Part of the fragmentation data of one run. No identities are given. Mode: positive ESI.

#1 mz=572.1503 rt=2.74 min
{"mz": [81.031,82.038,115.088,126.049,127.050,135.028,143.087,143.125,152.055,153.057,167.081,171.074,173.091,186.089,187.107,189.083,202.010,205.073,206.019,207.073,208.082,217.212,229.077,236.120,269.158,287.165,299.180,304.987,310.139,324.655,358.951,399.176,420.124,456.212,542.246,569.256],
 "I": [13,16,12,12,12,13,13,12,100,12,12,15,12,12,15,13,15,12,16,16,17,12,17,17,15,12,12,14,14,12,12,13,14,14,13,13]}

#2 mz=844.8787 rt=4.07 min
{"mz": [135.001,149.117,252.123,253.001,286.172,469.876,485.740,487.253,521.072,563.183,569.223,570.803,585.010,600.702,629.871,636.802,655.444,662.803,689.040,711.846,714.814,716.202,729.134,731.750,736.819,748.205,752.392,790.346,791.749,801.562,810.915,840.837,841.188,842.307,843.126,843.378],
 "I": [33,27,26,23,28,25,22,21,25,23,30,26,20,21,43,24,30,35,22,20,21,33,24,22,29,21,23,28,25,39,29,24,21,27,76,100]}

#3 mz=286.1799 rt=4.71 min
{"mz": [60.943,102.093,110.071,117.104,119.087,128.934,130.070,132.043,133.058,154.062,156.080,158.060,159.070,160.074,163.982,172.075,172.111,173.083,183.063,184.075,185.087,186.089,198.063,198.091,199.091,200.108,210.088,214.121,225.108,238.116,268.176,270.184,270.245,271.188,284.166,286.179],
 "I": [12,11,16,17,11,12,15,14,12,11,12,27,100,33,11,69,13,10,33,42,30,21,14,25,10,10,12,16,18,13,22,72,16,24,12,64]}

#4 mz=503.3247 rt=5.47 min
{"mz": [153.059,159.070,164.920,184.077,185.225,192.058,217.060,229.129,229.945,230.880,238.874,242.149,244.171,244.206,245.124,245.173,246.178,251.936,260.165,261.169,262.174,264.786,280.114,280.254,284.155,292.920,310.227,320.959,331.214,343.890,354.787,363.163,376.115,403.222,409.151,468.361],
 "I": [10,11,10,14,11,12,11,9,12,13,8,19,98,11,8,13,11,8,100,26,14,9,9,8,9,11,10,8,9,9,10,15,9,14,9,9]}

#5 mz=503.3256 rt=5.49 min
{"mz": [60.945,105.071,120.080,159.068,181.882,187.091,196.965,227.021,228.122,230.201,237.144,242.968,244.169,245.173,248.061,260.164,261.169,274.915,276.017,296.075,301.063,312.005,318.066,318.978,327.671,334.132,354.873,356.132,368.822,371.154,371.212,390.019,407.027,429.239,462.874,465.268],
 "I": [8,8,7,8,9,7,7,8,8,9,10,10,100,17,8,75,12,7,8,9,7,7,8,7,8,7,8,10,8,8,7,10,9,7,8,7]}

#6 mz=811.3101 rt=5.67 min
{"mz": [90.977,120.080,143.165,155.015,162.058,173.088,184.077,229.120,258.181,286.990,307.956,409.163,425.134,425.192,426.141,427.158,427.684,442.306,451.737,484.042,509.929,510.072,519.023,526.194,542.196,550.862,561.782,562.711,597.039,627.543,628.021,643.035,675.049,689.160,701.052,722.509],
 "I": [11,9,10,9,7,9,11,8,7,7,7,7,100,13,29,17,7,7,9,8,9,10,7,8,8,9,7,8,7,10,9,8,9,8,8,8]}

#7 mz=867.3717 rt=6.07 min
{"mz": [80.947,177.049,207.998,388.859,414.715,437.193,438.191,453.086,453.167,454.168,455.171,456.928,521.158,562.315,605.569,607.562,625.115,672.027,739.276],
 "I": [6,5,5,5,5,8,7,6,100,30,17,4,4,4,5,4,4,4,4]}

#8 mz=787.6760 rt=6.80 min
{"mz": [86.097,104.110,110.077,184.072,185.079,191.004,267.267,285.224,308.283,309.314,344.060,389.741,421.278,460.273,476.288,482.756,507.140,508.224,514.003,538.799,543.520,553.857,563.966,578.513,583.953,590.021,597.135,605.547,608.228,618.250,645.572,649.508,653.140,667.139,737.077,763.490],
 "I": [15,20,17,100,12,11,19,12,10,14,15,13,10,9,10,13,14,12,10,10,9,12,11,12,10,15,12,13,11,9,12,10,11,11,12,10]}

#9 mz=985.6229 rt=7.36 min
{"mz": [327.693,341.306,363.039,364.273,443.257,461.270,464.316,482.321,504.224,504.305,505.313,557.250,642.204,643.537],
 "I": [4,9,4,4,7,4,7,19,4,100,24,4,5,4]}

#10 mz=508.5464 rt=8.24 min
{"mz": [109.097,120.083,126.054,140.990,145.096,147.071,165.066,166.099,167.084,168.054,175.835,176.088,176.146,187.153,189.007,201.068,225.243,237.074,243.192,256.262,258.140,264.153,294.314,310.203,336.376,355.226,363.190,369.336,448.372,451.332,452.335,453.332,465.359,485.359,493.358,508.544],
 "I": [14,12,15,10,15,14,14,13,12,13,10,10,9,15,10,17,10,12,10,13,16,12,10,11,11,12,14,22,10,48,20,11,11,11,10,100]}

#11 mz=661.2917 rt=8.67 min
{"mz": [184.072,391.166,659.286,661.294],
 "I": [7,7,100,16]}

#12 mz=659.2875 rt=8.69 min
{"mz": [86.093,164.010,184.076,185.079,227.906,237.059,252.271,256.144,259.105,264.269,269.269,282.265,307.210,351.247,368.265,391.159,394.990,395.092,453.209,453.421,455.183,465.998,520.015,526.169,527.184,554.003,576.421,581.233,582.241,583.249,584.227,599.567,638.319,639.315,657.237,659.287],
 "I": [6,6,12,7,6,6,6,5,8,7,6,6,6,5,6,9,5,5,6,6,6,5,5,6,6,6,5,14,21,16,7,5,7,9,6,100]}

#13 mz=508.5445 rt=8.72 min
{"mz": [102.093,116.112,130.044,176.120,178.082,181.050,184.074,187.145,204.167,205.102,215.050,242.281,243.986,256.264,263.953,267.205,268.181,279.158,281.147,284.301,285.295,291.225,295.221,304.297,308.294,308.368,334.020,340.350,363.292,375.241,378.235,405.721,436.344,475.764,501.262,508.548],
 "I": [7,6,4,8,4,5,7,6,5,4,7,6,7,17,4,4,6,5,5,8,5,5,4,5,5,8,6,5,4,5,5,5,5,4,5,100]}

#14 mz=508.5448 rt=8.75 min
{"mz": [85.108,88.073,120.080,123.971,133.088,144.097,150.039,155.008,162.091,167.156,174.073,184.071,200.142,212.102,215.216,219.204,226.067,256.261,257.268,258.293,282.275,282.322,284.295,284.333,285.262,285.297,305.314,321.283,365.281,377.277,393.120,422.430,430.336,459.524,470.717,508.548],
 "I": [8,6,7,6,5,6,7,7,6,5,7,7,5,6,5,6,7,5,5,7,6,5,17,5,6,6,5,5,5,5,5,5,6,5,5,100]}

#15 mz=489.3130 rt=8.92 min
{"mz": [142.062,147.119,149.135,151.081,155.013,159.013,199.055,211.084,212.954,217.926,249.061,251.048,253.118,263.240,302.220,309.224,328.276,337.346,348.132,350.882,355.151,355.256,362.373,363.168,370.349,373.983,386.073,389.338,421.908,444.362,450.526,450.978,462.328,485.176,487.328,489.312],
 "I": [5,4,6,5,5,6,5,5,5,4,4,5,5,6,5,8,5,4,4,5,4,4,5,4,5,6,4,4,7,5,4,5,4,4,4,100]}

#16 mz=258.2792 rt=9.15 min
{"mz": [91.051,118.065,129.103,130.064,131.067,133.047,134.070,135.036,146.061,146.085,147.069,148.072,149.113,150.081,159.068,169.092,172.070,173.086,174.051,175.063,176.068,180.975,184.096,186.057,188.075,188.131,189.075,190.080,198.097,201.100,202.086,214.125,215.091],
 "I": [13,4,8,12,10,6,12,12,14,15,39,14,7,9,9,11,10,10,15,100,27,17,7,9,71,8,11,9,8,11,12,8,6]}

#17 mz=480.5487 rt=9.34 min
{"mz": [95.087,101.058,115.022,129.065,139.092,160.974,168.039,170.029,222.083,227.078,238.116,246.062,284.329,286.172,297.100,309.258,311.110,351.191,369.323,376.081,396.236,412.326,476.150,478.300,478.369,478.421,480.552],
 "I": [13,12,11,16,17,8,11,14,12,6,6,15,8,6,11,9,8,13,9,10,10,8,8,8,8,12,100]}

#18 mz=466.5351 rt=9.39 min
{"mz": [132.106,172.096,184.074,191.189,213.038,242.294,255.241,270.213,280.295,299.025,299.166,321.137,341.018,354.290,368.353,385.308,405.357,447.266,450.505,451.324,462.037,464.433,466.535],
 "I": [12,13,10,11,12,12,10,10,15,6,10,5,6,7,8,8,6,10,11,7,11,7,100]}

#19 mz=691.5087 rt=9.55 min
{"mz": [97.075,101.057,121.100,124.998,126.103,141.132,149.134,151.110,163.120,184.073,184.101,198.080,203.139,211.066,245.080,264.262,313.274,325.271,443.272,460.384,464.968,520.500,535.445,548.478,550.499,551.588,553.534,578.510,591.398,633.242,687.533,688.472,689.071,689.493,689.635,691.512],
 "I": [9,10,10,8,10,9,8,9,9,57,10,9,11,10,9,10,9,9,9,9,9,8,9,9,9,10,13,9,9,9,9,11,8,29,9,100]}

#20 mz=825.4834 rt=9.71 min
{"mz": [86.095,100.119,121.098,146.976,149.131,164.012,184.074,185.074,202.045,243.843,264.273,305.983,306.979,341.300,377.219,467.441,523.448,540.479,569.347,571.978,640.523,641.499,643.583,645.479,646.589,648.636,666.456,680.495,756.549,765.476,765.544,766.433,766.582,811.652,823.646,825.485],
 "I": [7,11,8,9,10,9,100,17,9,8,12,43,19,8,9,8,8,7,8,9,7,7,8,9,8,8,8,7,11,7,8,8,9,7,12,17]}

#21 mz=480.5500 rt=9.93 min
{"mz": [101.072,144.159,169.146,176.104,184.070,187.154,196.213,230.244,242.278,254.283,256.304,258.284,268.298,271.325,282.308,340.310,341.304,341.334,346.132,346.232,350.737,352.873,355.803,369.346,420.309,421.279,439.364,441.250,441.333,441.509,442.345,443.319,453.282,478.439,478.526,480.547],
 "I": [11,9,13,9,12,10,8,7,7,16,7,7,20,10,10,7,10,15,10,10,12,10,12,7,7,10,8,7,17,8,9,7,10,8,14,100]}

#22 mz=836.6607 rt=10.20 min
{"mz": [146.985,150.137,164.010,166.099,184.074,184.110,185.075,205.125,242.137,244.027,260.179,283.268,300.068,303.110,383.341,429.191,466.150,505.331,577.519,577.761,581.565,598.479,652.597,691.623,691.681,725.834,735.592,770.588,779.615,780.553,781.557,782.383,832.548,833.543,834.649,836.659],
 "I": [16,19,18,16,100,21,33,15,20,17,16,16,15,16,18,16,15,18,24,16,16,24,15,16,21,22,18,17,21,31,22,17,16,19,39,89]}

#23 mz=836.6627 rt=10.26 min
{"mz": [117.091,132.015,146.985,163.016,174.018,184.074,185.083,226.938,261.174,282.058,283.019,295.116,342.249,551.490,565.494,620.043,653.615,666.500,677.471,697.558,720.535,721.464,747.533,756.538,774.498,776.576,778.609,780.556,780.726,782.574,802.493,803.597,833.609,834.585,834.734,836.656],
 "I": [11,13,12,11,14,56,13,15,12,12,10,13,13,15,10,11,11,10,12,10,10,13,12,10,11,19,12,25,13,15,11,11,10,18,11,100]}

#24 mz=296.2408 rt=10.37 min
{"mz": [99.014,100.027,101.004,107.057,110.061,112.020,113.021,116.052,122.084,126.039,132.065,135.080,140.055,142.069,154.069,158.192,172.073,173.073,174.097,182.097,195.187,199.064,210.134,211.098,211.130,212.131,213.113,214.098,214.130,215.188,235.111,238.101,239.099,249.124,255.139,296.243],
 "I": [17,12,12,10,11,15,13,16,12,12,8,17,15,13,12,11,11,10,10,15,9,11,19,13,12,9,10,10,11,11,10,10,9,11,13,100]}

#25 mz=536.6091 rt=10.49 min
{"mz": [95.083,104.012,135.112,240.277,256.166,265.277,270.271,270.311,274.178,281.293,282.280,283.282,284.319,285.332,299.304,300.313,322.338,328.820,334.311,334.812,349.089,374.348,377.207,398.355,405.200,419.192,431.371,450.319,477.330,479.373,492.546,497.278,516.508,534.563,534.596,536.611],
 "I": [9,7,6,6,7,14,7,6,9,6,100,37,8,6,16,22,6,6,11,6,6,9,7,6,7,8,9,7,5,6,6,5,6,6,12,33]}

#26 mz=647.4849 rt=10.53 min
{"mz": [96.077,125.067,127.145,128.107,133.082,144.073,169.169,181.079,208.111,208.893,231.219,238.223,250.257,262.257,263.268,264.271,281.240,282.331,315.279,331.945,335.198,335.232,337.231,343.087,348.191,355.184,387.315,389.227,507.369,507.434,521.380,589.404,598.394,644.442,645.480,647.486],
 "I": [6,8,7,6,11,9,6,8,7,6,8,7,6,14,7,12,7,10,6,6,10,10,9,7,7,7,8,7,8,9,7,8,7,13,14,100]}

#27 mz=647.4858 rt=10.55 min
{"mz": [82.064,101.072,121.100,136.072,151.005,163.062,177.113,250.283,262.257,264.270,270.321,311.139,320.255,335.219,335.253,341.301,382.185,391.254,392.249,419.250,441.321,450.231,466.423,507.361,508.386,533.373,534.387,548.403,564.883,594.512,630.608,645.380,645.459,645.549,645.695,647.485],
 "I": [6,6,6,7,7,7,8,9,14,7,7,7,6,11,7,7,6,9,6,8,10,6,6,6,7,7,7,10,6,6,8,6,11,7,6,100]}

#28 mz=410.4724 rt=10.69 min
{"mz": [95.086,100.071,121.039,182.084,184.074,184.887,186.236,189.018,190.061,214.113,249.140,251.136,267.163,269.087,270.315,323.961,326.277,342.764,351.132,370.271,371.216,374.056,380.330,408.312,408.368,410.473],
 "I": [10,12,8,12,10,9,10,10,14,12,8,11,8,8,9,6,8,8,6,7,13,7,8,10,7,100]}

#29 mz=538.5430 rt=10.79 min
{"mz": [209.072,226.955,242.156,253.251,254.286,255.301,263.239,265.278,281.296,282.277,283.281,284.284,284.335,286.175,286.318,296.246,299.307,300.310,302.302,352.390,388.003,392.208,401.331,447.395,478.863,492.550,493.546,497.347,499.393,503.502,520.646,521.602,524.698,536.222,536.495,536.608],
 "I": [6,8,5,7,6,5,8,4,16,100,26,8,7,6,7,4,24,9,5,4,5,5,5,5,5,7,5,6,9,4,4,6,4,6,13,41]}

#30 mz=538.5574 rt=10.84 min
{"mz": [133.088,137.129,147.015,155.104,224.232,229.171,252.268,253.048,254.283,262.144,269.295,275.734,277.150,281.297,282.280,282.319,283.280,284.282,299.310,300.301,311.310,330.321,335.318,359.155,365.174,401.388,450.378,462.212,473.486,480.392,480.567,495.334,511.249,535.413,536.492,536.611],
 "I": [9,11,9,8,8,8,10,8,8,11,10,9,8,30,100,9,40,12,25,8,8,9,9,8,8,10,11,9,12,8,8,9,8,9,9,83]}

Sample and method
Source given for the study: Homo sapiens
MS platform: maXis
Preparation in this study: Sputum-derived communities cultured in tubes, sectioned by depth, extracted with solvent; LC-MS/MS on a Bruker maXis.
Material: sputum culture section
Treatment: untreated
Dataset: 3D WinCF Tubes
